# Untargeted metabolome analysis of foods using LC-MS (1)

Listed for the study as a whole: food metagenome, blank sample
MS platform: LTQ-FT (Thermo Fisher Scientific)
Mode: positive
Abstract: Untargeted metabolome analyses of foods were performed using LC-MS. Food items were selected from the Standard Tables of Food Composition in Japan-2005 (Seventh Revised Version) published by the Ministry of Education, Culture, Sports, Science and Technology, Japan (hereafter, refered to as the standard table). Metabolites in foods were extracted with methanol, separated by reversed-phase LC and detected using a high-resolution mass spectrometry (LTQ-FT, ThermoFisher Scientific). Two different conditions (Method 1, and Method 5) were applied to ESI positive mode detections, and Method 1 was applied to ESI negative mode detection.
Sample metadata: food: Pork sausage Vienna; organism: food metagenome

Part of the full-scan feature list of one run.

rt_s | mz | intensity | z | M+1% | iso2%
4109 | 610.565 | 1.9e4 | - | - | -
4109 | 677.016 | 1.9e4 | - | - | -
4109 | 563.833 | 1.4e4 | - | - | -
4112 | 843.094 | 3.3e4 | - | - | -
4112 | 604.342 | 1.2e4 | - | - | -
4116 | 314.174 | 1.7e4 | - | - | -
4116 | 313.236 | 1.3e4 | - | - | -
4116 | 504.310 | 1.3e4 | - | - | -
4119 | 518.833 | 8.3e3 | - | - | -
4123 | 599.248 | 1.9e4 | 1 | 29 | 35
4123 | 357.245 | 1.1e4 | - | - | -
4123 | 302.138 | 9.7e3 | - | - | -
4127 | 391.284 | 4.0e4 | 1 | 29 | -
4127 | 373.273 | 2.5e4 | - | - | -
4131 | 1049.319 | 9.4e3 | - | - | -
4131 | 956.047 | 7.3e3 | - | - | -
4131 | 364.213 | 7.1e3 | - | - | -
4135 | 623.315 | 2.2e4 | - | - | -
4135 | 639.289 | 1.4e4 | - | - | -
4135 | 460.204 | 1.2e4 | - | - | -
4135 | 486.299 | 8.0e3 | - | - | -
4138 | 794.985 | 3.1e4 | 2 | 82 | -
4138 | 347.148 | 1.2e4 | - | - | -
4138 | 497.378 | 1.0e4 | - | - | -
4138 | 364.173 | 7.5e3 | - | - | -
4138 | 855.531 | 3.9e3 | - | - | -
4148 | 338.138 | 5.6e4 | 1 | 25 | -
4148 | 645.292 | 2.2e4 | - | - | -
4148 | 451.197 | 1.4e4 | - | - | -
4148 | 394.297 | 8.1e3 | - | - | -
4148 | 624.320 | 6.0e3 | - | - | -
4152 | 785.299 | 3.1e4 | 1 | 53 | -
4152 | 613.265 | 2.4e4 | 1 | 25 | -
4152 | 525.373 | 9.1e3 | - | - | -
4152 | 360.236 | 6.1e3 | - | - | -
4152 | 586.340 | 5.8e3 | - | - | -
4152 | 343.212 | 4.9e3 | - | - | -
4157 | 1201.662 | 3.4e4 | 1 | 61 | -
4157 | 615.270 | 2.8e4 | 1 | 41 | -
4157 | 595.251 | 1.3e4 | - | - | -
